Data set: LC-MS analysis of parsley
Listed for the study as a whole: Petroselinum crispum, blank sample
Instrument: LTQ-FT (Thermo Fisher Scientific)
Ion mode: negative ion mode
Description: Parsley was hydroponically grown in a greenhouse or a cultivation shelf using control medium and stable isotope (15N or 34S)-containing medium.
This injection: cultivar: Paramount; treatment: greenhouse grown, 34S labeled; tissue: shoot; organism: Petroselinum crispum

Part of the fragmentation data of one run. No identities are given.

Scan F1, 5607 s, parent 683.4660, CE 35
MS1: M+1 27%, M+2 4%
255.3219;29
277.1845;100
279.3000;5
423.4342;26
447.3687;8
563.3605;5
622.6678;7
665.1025;11

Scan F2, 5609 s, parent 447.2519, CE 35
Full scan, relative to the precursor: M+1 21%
279.2340;100

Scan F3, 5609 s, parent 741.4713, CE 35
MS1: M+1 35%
277.2576;10
505.3655;100

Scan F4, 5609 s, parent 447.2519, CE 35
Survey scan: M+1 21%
280.3218;100

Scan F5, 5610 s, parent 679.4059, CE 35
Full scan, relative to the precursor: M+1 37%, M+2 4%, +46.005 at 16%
211.1434;100
249.1736;80
429.2445;66
447.2542;74
581.6465;10
593.0414;8
599.3675;27
605.2410;33
610.8776;9
619.2808;18
633.0065;8
635.3849;68
661.0810;48
663.2850;11

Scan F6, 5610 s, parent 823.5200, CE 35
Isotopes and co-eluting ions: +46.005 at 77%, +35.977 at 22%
252.9009;37
277.2046;100
279.1855;27
309.1124;53
513.3363;22
545.3550;19
579.9632;24
719.2026;21
739.4691;37
762.9310;41
763.6650;73
779.1096;43
787.8345;30
805.3192;33

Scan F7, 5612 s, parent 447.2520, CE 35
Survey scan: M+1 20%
279.2799;100

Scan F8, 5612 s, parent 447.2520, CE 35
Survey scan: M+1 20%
279.2589;30
280.2946;100

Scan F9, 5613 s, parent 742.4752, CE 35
277.3107;13
505.2736;100
506.3089;44

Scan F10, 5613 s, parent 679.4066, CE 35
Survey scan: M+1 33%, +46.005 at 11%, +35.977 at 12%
211.0904;88
249.2436;97
429.4478;53
447.2231;78
506.3705;11
594.9089;14
605.3353;40
616.6622;16
621.7839;11
633.1738;21
635.1352;100
651.6395;11
658.8725;19
661.5826;42

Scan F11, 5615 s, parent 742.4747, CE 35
277.3372;12
505.2982;100
506.2985;32

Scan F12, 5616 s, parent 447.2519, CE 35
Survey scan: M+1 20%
279.2775;26
280.3035;100

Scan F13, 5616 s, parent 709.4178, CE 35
277.3342;20
279.1814;100
431.2646;6
447.3227;13
449.2787;8

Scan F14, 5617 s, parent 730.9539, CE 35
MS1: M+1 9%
255.1508;19
281.0008;38
305.9946;20
381.1828;38
431.1720;25
469.0661;28
480.7155;47
483.5039;23
519.6213;23
556.4567;20
575.0680;32
646.7827;44
685.2486;41
712.3393;100

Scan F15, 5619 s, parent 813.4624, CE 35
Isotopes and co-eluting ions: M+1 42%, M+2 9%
533.3342;9
534.7318;22
535.4526;100
536.3954;7
553.1812;4
559.4098;4
561.1749;65
562.3141;6
579.2968;4
745.3472;5
748.8090;6
792.9753;5
794.0579;6
795.2965;7

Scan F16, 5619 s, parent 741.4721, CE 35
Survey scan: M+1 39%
277.3201;10
278.2088;4
505.3317;100
506.3845;52

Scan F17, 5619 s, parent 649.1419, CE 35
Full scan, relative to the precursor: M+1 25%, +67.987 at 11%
469.1208;6
513.3401;4
563.4272;6
591.3893;4
605.3271;100
613.7626;5
630.3923;10
631.3233;6
634.0439;7

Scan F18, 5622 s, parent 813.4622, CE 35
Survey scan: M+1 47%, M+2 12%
533.3395;14
535.1237;100
536.0505;4
561.1927;33
562.3940;8
793.1047;6

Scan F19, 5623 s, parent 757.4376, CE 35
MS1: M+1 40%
279.0912;8
447.1894;9
539.0582;7
597.3846;4
653.3556;6
673.2841;13
679.2020;100
683.1475;8
693.3624;10
697.1516;13
710.7612;11
711.6458;6
713.0628;6
739.5131;13

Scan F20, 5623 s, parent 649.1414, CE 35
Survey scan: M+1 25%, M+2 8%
229.0870;5
279.2205;5
475.3063;4
503.6001;6
563.9075;4
586.9586;5
587.7112;5
589.4837;5
601.4899;6
605.1821;100
621.1718;7
630.7236;11
631.4310;19
632.7975;7

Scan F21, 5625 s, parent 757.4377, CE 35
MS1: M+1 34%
281.2397;11
447.4315;5
469.6661;5
507.5685;5
627.3442;7
679.1278;100
696.4739;5
704.9540;11
710.4177;11
713.2034;9
716.7697;11
721.0409;11
737.0770;12
738.7510;28

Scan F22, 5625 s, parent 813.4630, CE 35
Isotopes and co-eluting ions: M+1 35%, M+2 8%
325.1390;4
533.4810;11
535.2764;100
536.3010;4
560.1396;8
561.2568;50
562.2441;7
579.5401;5
745.4957;20
753.5829;4
793.0245;14
794.2255;8

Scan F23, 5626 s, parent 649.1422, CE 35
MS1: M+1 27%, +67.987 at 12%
226.9857;6
479.4529;6
543.3988;5
547.7330;14
564.8511;16
575.4196;14
587.7731;5
591.3809;5
595.1168;10
605.1289;100
616.0204;5
621.6078;11
628.8786;7
631.3467;40

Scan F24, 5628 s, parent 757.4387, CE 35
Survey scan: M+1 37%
249.2545;5
357.3414;5
427.3087;6
433.5018;7
447.1363;8
575.2886;6
679.2371;100
689.0923;7
698.9377;7
702.6086;8
709.9772;7
711.3978;11
721.5022;14
739.2982;14

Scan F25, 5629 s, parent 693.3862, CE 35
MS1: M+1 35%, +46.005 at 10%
207.0060;7
225.1489;7
249.2511;9
253.1632;14
370.2368;4
443.2666;33
461.2858;100
633.0633;6
635.7557;5
673.9405;4
675.2709;31

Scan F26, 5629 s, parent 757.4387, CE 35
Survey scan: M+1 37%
279.3324;9
342.2662;6
435.2426;21
503.4151;17
507.5369;10
522.5911;6
529.2812;12
612.5389;10
677.8480;7
679.6969;33
680.3247;64
712.4724;100
713.9491;11
740.1789;9

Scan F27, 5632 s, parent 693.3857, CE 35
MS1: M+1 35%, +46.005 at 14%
207.1764;9
225.0585;8
249.2418;11
253.0797;25
443.3316;54
461.3196;100
531.4414;11
608.8306;6
649.6666;6
675.4330;21

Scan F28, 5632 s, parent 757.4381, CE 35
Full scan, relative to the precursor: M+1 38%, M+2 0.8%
295.2603;13
489.2054;9
491.5115;12
522.4637;37
555.6133;17
632.5438;12
653.3353;10
680.2139;100
686.5212;12
697.9771;15
712.5469;97
714.2374;19
728.4121;22
739.7241;19

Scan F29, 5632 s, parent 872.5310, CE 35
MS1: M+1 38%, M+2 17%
812.4028;100
826.3313;81

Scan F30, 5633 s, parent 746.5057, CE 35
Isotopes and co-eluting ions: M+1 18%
255.2325;100
256.3115;34
280.3154;89
415.3610;67
465.4012;25
489.2830;20
490.4127;27
508.4554;51
509.3316;77
510.3492;30
681.9550;68
700.0312;23
700.6335;19
702.3427;30

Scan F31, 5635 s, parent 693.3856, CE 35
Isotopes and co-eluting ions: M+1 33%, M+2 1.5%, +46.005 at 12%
207.2380;18
225.1909;9
249.1728;10
253.2009;11
443.2733;38
461.2476;100
647.7429;10
674.8696;11
675.4854;13

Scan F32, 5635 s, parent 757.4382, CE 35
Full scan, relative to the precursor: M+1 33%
279.3177;8
362.3142;8
395.3015;7
521.3436;21
597.7501;7
611.8548;12
658.4815;11
666.1647;7
678.4052;9
680.2832;100
712.3888;69
718.6234;15
740.7040;12
752.4026;9

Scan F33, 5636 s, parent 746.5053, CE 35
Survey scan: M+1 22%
255.2419;61
279.3168;100
280.2267;46
281.3501;8
391.2402;11
414.9501;16
416.3167;16
507.2386;16
509.3701;11
510.3674;14
681.9509;9
700.3222;9
727.7333;9
728.6554;9

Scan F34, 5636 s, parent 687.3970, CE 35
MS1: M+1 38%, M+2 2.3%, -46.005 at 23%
227.2401;15
255.3047;28
279.2300;100
305.0913;4
367.2293;7
407.3200;6
423.2468;14
424.2426;9
447.6687;7
451.0201;14
627.0241;7
641.1468;82
643.2037;14
651.2960;5

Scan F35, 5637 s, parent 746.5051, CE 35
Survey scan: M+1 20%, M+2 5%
255.3142;100
256.2865;22
279.2297;98
280.3224;35
415.2493;35
465.1872;15
489.1551;27
490.3945;17
507.2710;40
508.2416;20
509.2971;33
510.3148;16
681.4008;13
682.1964;47

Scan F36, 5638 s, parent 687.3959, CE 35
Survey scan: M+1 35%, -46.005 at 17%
227.2132;8
251.2368;7
255.2375;29
279.1749;100
280.3338;49
281.3207;11
641.2315;44
643.0682;28
669.4009;8

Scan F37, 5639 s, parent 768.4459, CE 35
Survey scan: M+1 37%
267.2631;58
277.2445;12
293.2570;83
311.2170;100
429.1453;15
474.3566;12
490.3373;22
508.3802;13
515.3124;8
711.0579;12
712.6269;8
724.3746;10
729.1640;10
750.6960;22

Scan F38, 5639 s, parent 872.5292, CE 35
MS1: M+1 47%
300.2906;4
670.4947;5
768.3569;5
812.3691;100
826.3635;80

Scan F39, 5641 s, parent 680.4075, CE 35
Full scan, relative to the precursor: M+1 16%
211.0936;100
212.1148;23
249.2304;71
250.2172;33
381.0217;18
429.1938;49
430.2686;47
447.2677;55
448.3502;18
605.3402;20
634.4589;19
636.4582;22
661.4556;25
662.6188;23

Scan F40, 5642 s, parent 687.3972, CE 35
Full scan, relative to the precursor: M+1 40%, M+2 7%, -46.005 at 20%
251.2376;18
255.1630;25
256.2040;13
279.2082;100
280.2816;61
407.1203;6
423.5024;21
603.6152;5
640.7083;10
641.3914;48
643.1006;9
651.3342;6
669.3469;5

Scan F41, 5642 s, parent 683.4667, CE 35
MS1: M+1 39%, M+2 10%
255.1789;48
277.3313;100
279.2317;4
423.3156;12
519.3341;5
654.9480;5
666.0028;5

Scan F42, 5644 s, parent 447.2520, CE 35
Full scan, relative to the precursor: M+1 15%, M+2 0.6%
279.2578;100

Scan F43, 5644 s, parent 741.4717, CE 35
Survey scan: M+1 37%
277.3014;11
279.3126;4
505.2371;100

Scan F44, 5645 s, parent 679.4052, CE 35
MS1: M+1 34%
211.2212;100
249.2786;86
415.4125;13
429.2416;58
447.1887;61
484.7224;6
557.3500;9
593.0569;6
613.1205;7
615.0834;9
634.2122;6
635.1945;28
643.0838;6
661.0731;12

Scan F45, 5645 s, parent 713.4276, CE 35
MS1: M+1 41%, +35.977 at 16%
253.3139;14
277.2356;12
279.2449;100
280.1001;18
281.2741;19
393.0854;7
425.4738;7
450.3525;13
451.8482;8
459.2794;9
460.3476;12
645.5717;6
666.6202;7
669.1997;11

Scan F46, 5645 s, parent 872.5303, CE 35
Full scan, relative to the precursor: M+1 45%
762.9760;5
812.3455;100
826.3666;48
828.8748;4

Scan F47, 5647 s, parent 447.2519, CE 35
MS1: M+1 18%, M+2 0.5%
279.2589;100

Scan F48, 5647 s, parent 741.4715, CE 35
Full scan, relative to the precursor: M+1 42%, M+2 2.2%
505.3487;100

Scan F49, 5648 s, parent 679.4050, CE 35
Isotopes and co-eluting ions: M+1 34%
211.1545;100
249.1340;59
253.0961;6
415.2780;10
429.2981;43
447.2389;50
484.8804;7
539.2969;10
592.8574;8
599.7106;7
615.4421;8
633.4013;10
635.2805;18
661.6120;12

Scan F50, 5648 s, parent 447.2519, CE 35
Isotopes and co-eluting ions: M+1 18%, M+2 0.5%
279.2321;33
280.2688;100

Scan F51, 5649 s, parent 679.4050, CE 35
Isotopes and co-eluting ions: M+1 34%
211.0438;99
212.1079;14
249.2390;100
250.2769;20
416.3943;22
429.2659;49
430.2449;34
447.1658;50
448.1910;40
615.8073;17
616.4263;15
636.2173;24
661.6839;27
662.4984;18

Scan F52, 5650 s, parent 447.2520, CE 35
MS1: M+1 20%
279.2642;100

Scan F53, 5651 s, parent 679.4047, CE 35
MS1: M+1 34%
211.1750;100
249.1697;85
253.0192;8
393.2083;5
415.4351;10
429.2698;56
447.2478;67
485.2708;14
557.3112;6
615.1309;12
633.2607;16
635.0877;27
661.0662;6
661.6823;10

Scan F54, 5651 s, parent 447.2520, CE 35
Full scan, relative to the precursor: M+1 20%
185.0697;5
279.2817;100

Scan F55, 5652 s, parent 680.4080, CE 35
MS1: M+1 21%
211.1781;100
212.1115;32
249.1922;72
250.2520;30
415.3129;18
416.5089;20
429.2388;30
430.1867;41
447.2202;30
448.3605;25
485.3440;16
486.2036;15
616.1407;17
635.9955;21

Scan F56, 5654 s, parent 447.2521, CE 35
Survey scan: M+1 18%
279.2574;31
280.3094;100

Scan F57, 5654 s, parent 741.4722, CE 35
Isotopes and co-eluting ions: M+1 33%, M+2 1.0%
278.3250;4
412.2654;5
505.2542;100
506.2925;52

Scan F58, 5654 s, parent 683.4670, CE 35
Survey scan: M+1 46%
255.2915;66
277.2521;100
279.2354;8
405.3355;5
423.3163;11
445.2369;10
447.2858;12
636.7447;6
665.1636;5

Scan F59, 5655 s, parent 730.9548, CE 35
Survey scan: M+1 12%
281.1620;56
331.0420;100
438.9043;48
497.5301;40
498.3429;50
601.3094;59
605.4738;45
651.6017;99
680.3979;77
684.1518;65
686.1102;64
712.5584;94
713.7014;70
715.5326;77

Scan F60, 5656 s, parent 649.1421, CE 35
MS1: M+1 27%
450.5398;4
520.5970;4
564.8041;6
580.7270;4
587.5962;6
605.3112;100
613.2041;5
630.9288;22
631.5982;13

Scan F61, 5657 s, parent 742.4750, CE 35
277.3165;17
412.2365;4
505.3276;100
506.3441;54
724.5294;5

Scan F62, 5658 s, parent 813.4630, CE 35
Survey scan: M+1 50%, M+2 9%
430.9682;5
533.3005;18
534.7401;39
535.4492;100
536.4285;14
561.3433;49
562.3670;4
745.3395;5
767.7236;5
792.7636;12
795.3398;5

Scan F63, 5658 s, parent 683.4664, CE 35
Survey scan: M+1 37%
255.2830;30
277.3153;100
405.1578;5
406.6759;5
423.4885;16
447.3026;11
598.9189;5
637.4482;7
639.1249;7
664.8260;16

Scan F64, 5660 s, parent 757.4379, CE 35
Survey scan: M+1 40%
679.1456;100
692.1798;4
711.1689;4

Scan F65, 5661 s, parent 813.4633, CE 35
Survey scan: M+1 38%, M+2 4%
533.3856;29
534.8721;100
535.5119;96
536.2092;16
553.4107;8
559.4173;13
561.2819;57
562.3576;6
563.4221;10
745.5854;17
768.6489;6
769.2766;11
792.8922;19
795.6832;6

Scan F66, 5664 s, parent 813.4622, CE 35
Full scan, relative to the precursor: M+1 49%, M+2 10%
533.2116;11
534.1750;4
535.3666;100
561.3739;40
562.6035;6
745.4736;6
792.9278;11
795.3359;5

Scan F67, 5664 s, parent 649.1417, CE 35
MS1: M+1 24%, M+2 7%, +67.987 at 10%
411.2430;8
479.2690;4
561.5385;4
573.2672;7
587.9808;7
604.2418;6
605.2169;100
613.1968;6
628.9344;4
631.4961;25

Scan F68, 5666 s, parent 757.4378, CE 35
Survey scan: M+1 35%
427.5230;5
433.2019;4
501.6951;8
514.6566;6
624.8527;5
679.1818;100
693.1135;5
701.6536;6
711.1640;14
713.9588;4
724.6237;5
729.1157;6
738.8896;13

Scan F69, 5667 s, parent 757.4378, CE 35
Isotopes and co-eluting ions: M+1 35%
459.1996;8
612.3104;9
624.7823;8
670.1603;12
680.2355;66
688.4174;8
693.0806;7
698.3233;8
709.5598;21
712.5436;100
726.2344;8
737.9705;10
739.6061;9
740.4319;17

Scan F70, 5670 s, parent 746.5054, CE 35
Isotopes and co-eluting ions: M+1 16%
279.2910;100
280.2436;58
391.2296;14
415.1577;49
416.1962;14
489.2252;15
490.3019;12
508.3839;52
509.5196;64
681.6574;24
700.0216;14
702.0527;12
702.8736;10
727.3891;12

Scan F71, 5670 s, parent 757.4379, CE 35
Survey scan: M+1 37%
271.0560;13
429.1079;20
430.0622;14
448.2186;11
476.3904;19
590.6883;12
612.1772;13
672.7835;15
680.1454;63
694.6085;16
712.6306;100
714.2766;15
740.0969;31
754.5561;12

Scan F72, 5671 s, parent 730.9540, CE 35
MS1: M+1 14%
277.2458;43
279.2511;31
281.0153;40
331.1224;66
381.0542;44
430.9362;53
452.1083;37
531.1663;36
575.4410;31
684.2394;71
686.5858;51
687.9006;51
712.5814;74
713.4854;100

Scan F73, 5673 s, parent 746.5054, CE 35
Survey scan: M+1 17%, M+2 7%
255.2680;85
256.3050;31
279.3275;100
415.3286;33
416.3899;14
465.0580;8
483.2723;5
489.4785;9
490.3621;9
507.4602;8
509.3808;19
510.4739;31
682.0452;14
702.0198;9

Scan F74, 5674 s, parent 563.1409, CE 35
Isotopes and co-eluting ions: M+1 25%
269.1388;100
431.1925;21

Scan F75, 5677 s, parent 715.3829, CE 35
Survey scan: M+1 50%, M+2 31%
255.1035;9
369.3611;4
447.5058;4
461.2597;12
559.5950;5
581.4685;4
599.6552;4
655.1694;7
670.7391;6
678.7218;17
679.3245;100
697.5167;4
699.7005;31

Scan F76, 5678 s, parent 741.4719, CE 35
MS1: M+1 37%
277.2270;15
505.2914;100

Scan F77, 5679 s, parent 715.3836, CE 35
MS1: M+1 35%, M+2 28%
249.2979;11
277.3026;8
279.2579;19
280.2217;9
429.2703;21
433.1822;6
447.3818;5
461.3755;8
653.5901;4
671.4547;5
679.1524;100
696.3080;5
697.6144;11
699.7085;29

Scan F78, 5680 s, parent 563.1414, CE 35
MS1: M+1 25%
269.1065;100
311.0796;7
431.2523;22

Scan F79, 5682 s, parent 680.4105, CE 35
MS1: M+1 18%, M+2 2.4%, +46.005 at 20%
211.1083;100
212.1205;20
249.2137;74
250.1840;12
253.1004;8
415.3947;18
416.4051;8
429.2274;47
430.2465;16
447.1824;59
448.2880;14
485.0206;12
635.7994;4
661.3600;5

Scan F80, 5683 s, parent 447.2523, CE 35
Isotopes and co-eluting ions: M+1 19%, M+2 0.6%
211.1815;12
279.2439;100

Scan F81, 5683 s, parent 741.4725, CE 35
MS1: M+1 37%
277.2751;11
279.2124;5
505.2797;100

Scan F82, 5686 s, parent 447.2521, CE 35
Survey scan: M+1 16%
211.1598;17
279.2350;100

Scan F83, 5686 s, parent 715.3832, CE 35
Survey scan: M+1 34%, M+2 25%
211.2002;12
249.1027;8
279.2654;10
429.3103;9
461.4700;8
679.2162;100
696.5408;4
699.6631;16

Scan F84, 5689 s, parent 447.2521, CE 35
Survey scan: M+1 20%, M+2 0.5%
211.1223;23
253.1525;5
279.3029;100

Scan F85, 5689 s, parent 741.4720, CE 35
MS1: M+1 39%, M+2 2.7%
277.3154;12
505.3492;100

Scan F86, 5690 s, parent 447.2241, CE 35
211.1273;24
253.1608;5
279.2392;100

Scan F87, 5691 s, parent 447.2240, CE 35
211.2201;27
253.1521;5
279.2245;100

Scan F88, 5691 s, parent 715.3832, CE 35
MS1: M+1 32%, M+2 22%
211.2445;10
249.1485;13
279.3156;7
430.2729;8
447.3716;6
448.2068;15
461.4680;8
653.7581;6
679.3809;34
680.2017;100
697.5051;6
699.5156;30
700.2075;15
700.8350;7

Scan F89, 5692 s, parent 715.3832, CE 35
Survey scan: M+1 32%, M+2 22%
211.2647;10
293.2469;10
429.4420;16
441.8522;8
447.2474;21
462.8761;14
486.5541;10
571.5939;38
671.2541;13
673.1341;18
679.1209;100
680.1189;34
681.2040;62
700.6358;26

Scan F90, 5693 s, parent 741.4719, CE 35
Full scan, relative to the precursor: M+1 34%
277.2633;12
279.2746;5
505.3213;100
506.2946;54

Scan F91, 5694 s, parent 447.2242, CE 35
211.1447;34
253.1446;8
279.2571;100
